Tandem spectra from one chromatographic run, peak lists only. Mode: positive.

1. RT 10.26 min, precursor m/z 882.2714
184.0734/0.01
197.0846/0.01
339.2889/0.04
525.4600/0.03
528.4780/0.01
545.4882/0.01
571.4699/0.01
576.8192/0.02
577.7853/0.02
577.8162/0.25
578.8196/0.26
579.8182/0.18
580.8237/0.11
581.8334/0.03
599.5006/0.12
600.5021/0.07
601.5016/0.03
601.5234/0.01
602.5163/0.03
603.5387/0.01
609.8625/0.16
610.8724/0.14
611.8635/0.10
611.8907/0.02
612.8662/0.05
612.8887/0.03
613.8856/0.02
615.5145/0.01
783.6589/0.01
863.7344/0.04
863.7647/0.02
864.7560/0.01
864.8079/0.03
865.7150/0.03
879.4207/0.03
882.2694/1.00

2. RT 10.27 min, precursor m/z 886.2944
563.5015/0.02
564.4964/0.02
580.8275/0.05
581.8334/0.64
582.8347/0.04
587.5990/0.03
588.5009/0.02
612.8875/0.03
613.8881/0.36
614.8932/0.02
867.8325/0.10
868.8334/0.03
886.2900/1.00

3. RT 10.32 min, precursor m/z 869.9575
184.0773/0.04
250.2514/0.12
261.2203/0.03
523.4746/0.06
551.5009/0.07
570.5574/0.09
570.5844/0.05
571.4636/0.07
572.4655/0.04
572.5792/1.00
573.4903/0.26
575.4866/0.06
575.5114/0.07
577.5242/0.03
596.4678/0.03
596.5654/0.06
596.5953/0.05
597.4856/0.14
598.5819/0.04
598.6082/0.10
599.5079/0.06
601.5215/0.05
652.5535/0.04
810.5952/0.04
811.5748/0.04
811.5960/0.08
811.6290/0.12
811.6678/0.09
852.6906/0.09
852.7122/0.11
852.8091/0.24
853.7335/0.10
855.7333/0.17
855.7644/0.05

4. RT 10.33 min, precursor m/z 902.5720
596.8557/0.07
597.8620/1.00
598.8635/0.09
601.5068/0.05
602.5112/0.10
603.5196/0.11
604.5250/0.10
605.5325/0.06
612.8828/0.03
613.8895/0.54
614.8942/0.04
885.7680/0.08

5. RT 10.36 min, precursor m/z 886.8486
263.2372/0.05
575.5011/0.06
587.5007/0.57
589.5153/1.00
591.5297/0.07
599.5005/0.61
601.5161/0.54
603.5308/0.05
613.5167/0.08
851.7416/0.05
869.7551/0.43

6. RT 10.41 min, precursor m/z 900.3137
203.1791/0.05
269.2255/0.05
270.2292/0.03
287.2360/0.08
288.2408/0.05
313.2730/0.06
314.2749/0.04
339.2904/0.06
340.2903/0.04
575.5002/0.05
576.5056/0.11
577.5152/0.52
578.5200/1.00
579.5235/0.29
595.8481/0.03
598.4870/0.03
599.4982/0.20
600.5026/0.42
601.5131/0.39
602.5212/0.29
603.5303/0.19
604.5371/0.08
625.5172/0.13
626.5199/0.36
627.5241/0.11
882.7542/0.33
883.7549/0.21
900.3120/0.09

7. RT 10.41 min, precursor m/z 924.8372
203.1798/0.05
265.2526/0.04
269.2265/0.05
287.2370/0.08
295.2420/0.05
313.2573/0.19
315.2686/0.06
337.2744/0.03
339.2893/0.14
575.5013/0.46
577.5167/0.70
599.4997/0.04
601.5161/0.28
603.5321/0.91
623.5021/0.06
625.5160/1.00
627.5317/0.45
629.5494/0.04
651.5317/0.93
889.7585/0.08
907.7692/0.90
921.8190/0.07

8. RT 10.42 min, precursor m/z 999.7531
100.1122/0.05
116.9710/0.03
143.1192/0.06
195.0362/1.00
575.5045/0.03
652.5335/0.03
879.7419/0.05
939.7294/0.08
982.6985/0.09
982.7724/0.04
999.7546/0.70

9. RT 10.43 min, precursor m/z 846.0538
184.0762/0.09
233.2248/0.07
252.2662/0.27
287.2761/0.27
369.3288/0.20
369.3494/0.35
545.4520/0.16
546.5609/1.00
546.5898/0.16
547.4453/0.05
547.4619/0.35
547.4959/0.43
548.4705/0.27
548.4805/0.11
548.5753/0.35
549.4894/0.96
549.5131/0.43
566.5718/0.11
573.4828/0.22
575.5118/0.50
578.5162/0.22
600.4872/0.42
600.5103/0.08
600.6100/0.17
601.5193/0.77
787.6068/0.71
787.6890/0.26
828.6971/0.53
828.8055/0.92
829.7537/0.73

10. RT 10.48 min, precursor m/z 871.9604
250.2425/0.07
250.2537/0.13
313.2740/0.16
337.2747/0.15
550.4786/0.17
572.4659/0.17
572.5730/1.00
573.4866/0.53
574.4866/0.65
574.5630/0.07
574.5919/0.14
574.6155/0.07
575.4989/0.73
576.4981/0.14
576.5320/0.05
577.5016/0.05
577.5287/0.10
597.4935/0.25
598.4882/0.47
598.5098/0.05
598.5890/0.18
599.5027/0.47
600.4944/0.46
600.5978/0.12
813.6630/0.54
854.6972/0.09
854.7281/0.45
854.7570/0.06
854.7958/0.06
854.8234/0.34
854.8595/0.17
855.7530/0.52

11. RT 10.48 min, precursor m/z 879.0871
575.5047/0.07
576.5029/0.22
577.5067/0.64
578.5129/1.00
579.5204/0.95
580.5272/0.76
581.5295/0.43
597.4771/0.04
599.4927/0.03
601.5225/0.06
602.5193/0.21
603.5234/0.58
604.5262/0.90
605.5279/0.65
606.5400/0.06
607.5393/0.03
623.5044/0.05
843.7589/0.04
861.7687/0.24

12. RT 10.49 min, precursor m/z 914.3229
608.8558/0.06
609.8637/0.56
610.8700/0.62
611.8760/0.49
612.8823/0.29
613.8888/0.12
914.3203/1.00

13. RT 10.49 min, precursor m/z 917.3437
610.8891/0.03
611.8771/0.22
612.8810/1.00
613.8878/0.76
614.8936/0.14
917.3374/0.79

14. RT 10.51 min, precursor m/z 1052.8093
116.9685/0.05
195.0365/1.00
196.0395/0.11

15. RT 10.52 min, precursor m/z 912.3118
369.3510/0.01
591.5290/0.03
606.8493/0.02
607.8519/0.25
608.8591/0.29
609.8650/0.27
610.8694/0.19
611.8746/0.15
612.8826/0.09
613.8879/0.03
614.6171/0.01
625.5173/0.01
894.8593/0.05
895.7839/0.01
912.3115/1.00

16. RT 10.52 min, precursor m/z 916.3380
59.0633/0.03
610.8701/0.12
611.8761/0.90
612.8827/0.84
613.8887/0.42
614.8927/0.05
916.3321/1.00

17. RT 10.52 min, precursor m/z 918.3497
611.8926/0.04
612.8832/0.29
613.8878/1.00
614.8962/0.28
918.3456/0.74

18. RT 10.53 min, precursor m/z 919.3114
612.8842/0.08
613.8891/0.74
614.8924/1.00
615.8979/0.11

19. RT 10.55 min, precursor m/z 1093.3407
116.9670/0.04
195.0360/0.83
196.0394/0.04
237.0834/0.11
1093.3370/1.00

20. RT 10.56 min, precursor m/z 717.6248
369.3511/0.29
370.3549/0.87
371.3573/1.00
372.3615/0.34
700.5942/0.04
717.6255/0.76

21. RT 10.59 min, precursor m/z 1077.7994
116.9676/0.04
195.0360/0.88
882.7628/0.05
883.7623/0.19
1077.7975/1.00

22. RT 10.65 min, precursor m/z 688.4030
259.2452/0.03
369.3516/1.00

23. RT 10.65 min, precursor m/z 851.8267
549.4865/0.04
550.4901/0.07
551.5015/0.46
552.5043/0.73
577.5168/0.62
578.5195/1.00
580.5324/0.03
606.5500/0.06
834.7587/0.03

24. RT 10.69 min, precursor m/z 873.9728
135.1174/0.08
147.1160/0.04
161.1326/0.04
179.1811/0.03
184.0798/0.04
189.1590/0.06
219.2123/0.03
239.2418/0.04
243.2123/0.06
247.2388/0.05
273.2549/0.09
287.2717/0.11
337.2743/0.04
369.3508/0.54
573.4731/0.06
573.4886/0.04
574.4955/0.07
574.5903/0.49
575.5039/0.64
576.5052/1.00
577.4998/0.10
577.5256/0.12
578.5115/0.06
578.5389/0.05
599.5035/0.33
600.5010/0.55
600.5382/0.09
600.6081/0.07
601.5215/0.25
602.5281/0.13
815.6921/0.19
838.7134/0.06
856.7060/0.06
856.7446/0.42
856.8394/0.27
870.9498/0.04

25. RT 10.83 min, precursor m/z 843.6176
116.9677/0.05
195.0360/1.00
843.6251/0.16

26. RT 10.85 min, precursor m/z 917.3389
59.0628/0.03
264.2679/0.08
575.4988/0.03
591.5458/0.02
601.5208/0.04
602.5331/0.03
603.5340/0.12
604.5391/0.05
611.8781/0.03
611.8947/0.02
612.8836/0.62
613.8882/0.39
614.6224/0.08
614.9027/0.02
615.5300/0.03
615.6409/0.02
616.5383/0.04
617.5486/0.17
618.5535/0.10
619.5654/0.08
620.5663/0.04
629.5474/0.04
630.5533/0.03
634.6472/0.06
643.5737/0.02
898.8927/0.31
899.7993/0.02
899.8494/0.02
899.8967/0.16
917.3431/1.00

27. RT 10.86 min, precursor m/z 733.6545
59.0631/0.27
147.1180/0.01
184.0723/0.05
195.0322/0.01
203.1799/0.01
215.1812/0.01
233.2312/0.01
245.2198/0.03
259.2389/0.01
369.3514/0.19
412.4009/0.02
733.6561/1.00

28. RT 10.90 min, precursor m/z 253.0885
59.0633/0.43
114.9522/0.03
116.9686/0.66
134.9794/0.06
195.0363/1.00
253.0903/0.12

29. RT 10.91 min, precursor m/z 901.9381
252.2672/0.11
580.5391/0.03
599.5070/0.07
600.5026/0.12
600.6105/0.06
601.5151/0.29
602.5187/0.64
602.6231/1.00
603.5317/0.19
604.5354/0.35
628.5355/0.08
883.7778/0.08
884.7687/0.15
884.8776/0.26
898.9335/0.03

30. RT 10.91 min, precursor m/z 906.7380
576.5043/0.03
577.5144/0.12
578.5204/0.06
579.5251/0.07
603.5322/0.22
604.5355/0.68
605.5422/0.95
606.5516/0.86
607.5558/1.00
608.5657/0.15
609.5696/0.17
632.5670/0.09
633.5742/0.17
889.8093/0.08

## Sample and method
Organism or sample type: Homo sapiens
Material: fasted plasma
Method: positive mode QTOF
Clinical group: healthy control
Title: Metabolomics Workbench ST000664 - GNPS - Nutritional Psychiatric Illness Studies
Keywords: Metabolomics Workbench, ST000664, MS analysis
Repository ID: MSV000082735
